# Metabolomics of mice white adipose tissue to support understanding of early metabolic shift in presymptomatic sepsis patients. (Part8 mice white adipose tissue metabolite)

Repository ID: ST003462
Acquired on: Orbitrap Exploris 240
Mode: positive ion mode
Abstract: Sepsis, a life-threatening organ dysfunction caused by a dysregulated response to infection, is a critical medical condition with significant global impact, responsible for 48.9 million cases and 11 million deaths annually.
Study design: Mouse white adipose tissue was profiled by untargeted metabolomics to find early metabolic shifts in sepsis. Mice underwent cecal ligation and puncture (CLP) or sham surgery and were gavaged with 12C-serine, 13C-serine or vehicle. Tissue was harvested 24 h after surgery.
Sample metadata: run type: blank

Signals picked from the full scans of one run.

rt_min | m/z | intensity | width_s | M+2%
9.24 | 886.227 | 2.0e5 | 10 | -
9.24 | 887.666 | 1.5e5 | 9 | -
9.25 | 746.352 | 3.9e5 | 8 | -
9.25 | 834.509 | 3.2e5 | 12 | -
9.25 | 886.415 | 3.2e5 | 7 | -
9.25 | 415.210 | 3.2e5 | 5 | -
9.25 | 199.180 | 2.7e5 | 56 | -
9.25 | 337.216 | 2.0e5 | 3 | -
9.25 | 300.290 | 1.9e5 | 3 | -
9.25 | 708.632 | 1.7e5 | 7 | -
9.25 | 332.860 | 1.2e5 | 12 | -
9.26 | 301.218 | 4.3e5 | 4 | -
9.26 | 789.313 | 4.0e5 | 5 | -
9.26 | 675.605 | 3.5e5 | 4 | -
9.26 | 886.166 | 3.4e5 | 8 | -
9.26 | 306.264 | 3.2e5 | 4 | -
9.26 | 201.185 | 3.2e5 | 3 | -
9.26 | 787.261 | 3.1e5 | 6 | -
9.26 | 886.290 | 3.1e5 | 12 | -
9.26 | 945.442 | 2.9e5 | 10 | -
9.26 | 372.347 | 2.8e5 | 3 | -
9.26 | 742.822 | 2.4e5 | 7 | -
9.26 | 945.308 | 2.4e5 | 10 | -
9.26 | 746.300 | 2.2e5 | 10 | -
9.26 | 749.611 | 1.8e5 | 7 | -
9.27 | 109.101 | 4.2e5 | 6 | -
9.27 | 323.200 | 4.0e5 | 4 | -
9.27 | 791.088 | 4.0e5 | 5 | -
9.27 | 675.652 | 3.7e5 | 7 | -
9.27 | 747.821 | 2.9e5 | 10 | -
9.27 | 945.378 | 2.7e5 | 6 | -
9.27 | 886.354 | 2.5e5 | 14 | -
9.27 | 742.771 | 2.2e5 | 14 | -
9.27 | 746.931 | 1.7e5 | 8 | -
9.28 | 709.185 | 4.2e5 | 14 | -
9.28 | 675.510 | 3.9e5 | 4 | -
9.28 | 385.292 | 3.9e5 | 3 | -
9.28 | 310.237 | 2.9e5 | 4 | -
9.28 | 835.450 | 2.3e5 | 9 | -
9.28 | 788.371 | 2.1e5 | 5 | -
9.28 | 886.603 | 2.0e5 | 11 | -
9.28 | 637.970 | 1.8e5 | 23 | -
9.28 | 115.039 | 1.7e5 | 22 | -
9.29 | 503.205 | 4.3e5 | 4 | -
9.29 | 233.190 | 3.0e5 | 5 | -
9.29 | 789.091 | 2.3e5 | 4 | -
9.29 | 742.718 | 1.7e5 | 8 | -
9.32 | 645.466 | 1.3e5 | 9 | -
9.33 | 709.134 | 3.6e5 | 11 | -
9.33 | 275.258 | 9.4e4 | 9 | -
9.34 | 214.217 | 1.4e5 | 3 | -
9.36 | 407.336 | 2.0e5 | 3 | -
9.36 | 438.379 | 1.3e5 | 6 | -
9.37 | 616.460 | 9.5e4 | 4 | -
9.37 | 121.101 | 9.2e4 | 9 | -
9.38 | 355.285 | 1.2e5 | 10 | -
9.38 | 395.277 | 9.3e4 | 4 | -
9.38 | 150.027 | 8.1e4 | 3 | -
9.39 | 623.955 | 1.1e5 | 8 | -
9.40 | 253.216 | 2.3e5 | 4 | -
9.40 | 763.471 | 1.9e5 | 8 | -
9.42 | 329.280 | 1.5e5 | 3 | -
9.42 | 398.275 | 1.3e5 | 7 | -
9.43 | 288.217 | 2.7e5 | 3 | -
9.43 | 293.173 | 2.7e5 | 4 | -
9.43 | 741.458 | 2.3e5 | 9 | -
9.43 | 473.345 | 2.2e5 | 3 | -
9.43 | 413.251 | 1.8e5 | 4 | -
9.43 | 402.339 | 1.1e5 | 5 | -
9.43 | 503.822 | 9.7e4 | 5 | -
9.43 | 253.179 | 7.6e4 | 4 | -
9.44 | 267.268 | 1.5e5 | 20 | -
9.44 | 115.039 | 1.5e5 | 8 | -
9.44 | 520.333 | 8.7e4 | 7 | -
9.45 | 397.271 | 3.9e5 | 11 | -
9.45 | 719.445 | 3.0e5 | 8 | -
9.45 | 364.227 | 1.8e5 | 5 | -
9.45 | 623.453 | 1.3e5 | 14 | -
9.45 | 225.183 | 1.2e5 | 3 | -
9.45 | 99.044 | 9.6e4 | 8 | -
9.45 | 557.348 | 9.4e4 | 10 | -
9.46 | 344.226 | 3.3e5 | 9 | -
9.46 | 349.181 | 1.5e5 | 6 | -
9.46 | 390.358 | 1.3e5 | 9 | -
9.46 | 482.405 | 8.7e4 | 10 | -
9.46 | 97.065 | 8.3e4 | 10 | -
9.47 | 393.309 | 2.4e5 | 4 | -
9.48 | 615.456 | 2.4e5 | 19 | -
9.48 | 214.217 | 1.7e5 | 4 | -
9.48 | 150.027 | 9.7e4 | 3 | -
9.50 | 704.515 | 1.3e5 | 3 | -
9.50 | 378.813 | 1.2e5 | 9 | -
9.50 | 600.698 | 8.2e4 | 6 | -
9.50 | 277.180 | 8.2e4 | 4 | -
9.51 | 601.440 | 1.8e5 | 10 | -
9.52 | 615.957 | 1.6e5 | 21 | -
9.52 | 84.044 | 1.1e5 | 7 | -
9.52 | 282.883 | 9.2e4 | 5 | -
9.54 | 616.462 | 2.2e5 | 5 | -
9.54 | 660.488 | 1.7e5 | 5 | -
9.54 | 188.128 | 9.5e4 | 8 | -
9.54 | 199.126 | 8.6e4 | 3 | -
9.55 | 264.253 | 2.6e5 | 3 | -
9.55 | 269.209 | 2.6e5 | 5 | -
9.55 | 361.222 | 2.3e5 | 5 | -
9.55 | 572.437 | 2.0e5 | 4 | -
9.55 | 434.276 | 1.5e5 | 3 | -
9.55 | 115.039 | 1.2e5 | 7 | -
9.55 | 85.101 | 9.0e4 | 7 | -
9.56 | 280.225 | 2.4e5 | 6 | -
9.56 | 528.411 | 2.2e5 | 4 | -
9.56 | 476.307 | 1.0e5 | 18 | -
9.56 | 298.310 | 9.9e4 | 5 | -
9.56 | 221.117 | 9.1e4 | 8 | -
9.56 | 267.195 | 8.4e4 | 8 | -
9.57 | 484.384 | 2.4e5 | 4 | -
9.57 | 491.308 | 1.1e5 | 22 | -
9.58 | 308.280 | 3.5e5 | 5 | -
9.58 | 335.279 | 2.8e5 | 4 | -
9.58 | 396.332 | 2.7e5 | 5 | -
9.58 | 440.358 | 2.5e5 | 3 | -
9.58 | 408.253 | 1.9e5 | 8 | -
9.58 | 579.426 | 1.9e5 | 12 | -
9.58 | 894.548 | 1.7e5 | 7 | -
9.58 | 190.077 | 1.1e5 | 22 | -
9.58 | 661.311 | 9.6e4 | 11 | -
9.59 | 115.038 | 1.2e5 | 7 | -
9.59 | 364.834 | 1.0e5 | 9 | -
9.59 | 701.410 | 9.6e4 | 5 | -
9.60 | 293.209 | 9.4e4 | 4 | -
9.60 | 327.078 | 9.1e4 | 7 | -
9.61 | 341.172 | 2.2e5 | 4 | -
9.61 | 298.274 | 1.6e5 | 8 | -
9.61 | 535.335 | 1.4e5 | 19 | -
9.61 | 674.418 | 1.2e5 | 8 | -
9.61 | 468.787 | 1.2e5 | 4 | -
9.61 | 225.148 | 9.5e4 | 8 | -
9.61 | 129.055 | 9.4e4 | 7 | -
9.61 | 313.330 | 8.9e4 | 7 | -
9.62 | 433.274 | 4.4e5 | 9 | -
9.62 | 644.494 | 2.5e5 | 4 | -
9.62 | 593.442 | 2.4e5 | 16 | -
9.62 | 280.264 | 1.1e5 | 5 | -
9.63 | 746.562 | 1.3e5 | 5 | -
9.64 | 387.274 | 2.4e5 | 5 | -
9.64 | 241.216 | 2.1e5 | 8 | -
9.64 | 452.280 | 2.1e5 | 9 | -
9.64 | 320.243 | 1.9e5 | 5 | -
9.64 | 768.478 | 1.7e5 | 3 | -
9.64 | 298.347 | 1.3e5 | 4 | -
9.64 | 688.521 | 1.1e5 | 3 | -
9.64 | 89.071 | 9.4e4 | 10 | -
9.64 | 125.096 | 7.8e4 | 7 | -
9.66 | 443.241 | 1.3e5 | 3 | -
9.67 | 593.944 | 1.8e5 | 22 | -
9.67 | 179.107 | 9.3e4 | 16 | -
9.68 | 397.304 | 3.8e5 | 5 | -
9.68 | 310.207 | 3.5e5 | 7 | -
9.68 | 139.112 | 2.6e5 | 6 | -
9.68 | 199.133 | 1.9e5 | 5 | -
9.68 | 121.101 | 1.4e5 | 12 | -
9.68 | 255.158 | 9.2e4 | 4 | -
9.68 | 472.781 | 8.6e4 | 11 | -
9.69 | 496.306 | 2.5e5 | 10 | -
9.69 | 301.216 | 1.5e5 | 3 | -
9.69 | 332.279 | 1.3e5 | 6 | -
9.69 | 512.795 | 8.5e4 | 11 | -
9.70 | 419.818 | 1.7e5 | 4 | -
9.70 | 557.414 | 1.5e5 | 12 | -
9.70 | 332.860 | 1.0e5 | 41 | -
9.72 | 441.330 | 1.7e5 | 3 | -
9.72 | 115.039 | 1.4e5 | 11 | -
9.72 | 564.359 | 9.8e4 | 16 | -
9.73 | 325.178 | 1.8e5 | 7 | -
9.73 | 177.112 | 1.6e5 | 4 | -
9.73 | 463.342 | 1.4e5 | 3 | -
9.73 | 587.869 | 8.1e4 | 5 | -
9.73 | 213.160 | 8.1e4 | 3 | -
9.74 | 540.332 | 3.8e5 | 10 | -
9.74 | 372.347 | 3.7e5 | 4 | -
9.74 | 394.330 | 2.4e5 | 3 | -
9.74 | 134.959 | 9.6e4 | 74 | -
9.74 | 495.224 | 8.7e4 | 9 | -
9.74 | 354.270 | 8.7e4 | 82 | -
9.74 | 281.912 | 6.9e4 | 9 | -
9.75 | 449.318 | 2.3e5 | 4 | -
9.75 | 87.084 | 1.9e5 | 12 | -
9.75 | 557.348 | 9.0e4 | 7 | -
9.75 | 72.044 | 9.0e4 | 11 | -
9.75 | 223.169 | 8.9e4 | 124 | -
9.75 | 237.185 | 8.5e4 | 9 | -
9.75 | 183.174 | 7.0e4 | 8 | -
9.77 | 206.089 | 9.0e4 | 23 | -
9.78 | 343.295 | 2.2e5 | 5 | -
9.78 | 267.268 | 1.1e5 | 61 | -
9.79 | 267.194 | 2.0e5 | 7 | -
9.79 | 279.232 | 8.8e4 | 13 | -
9.79 | 364.834 | 8.4e4 | 15 | -
9.79 | 323.916 | 8.0e4 | 28 | -
9.79 | 129.055 | 7.8e4 | 7 | -
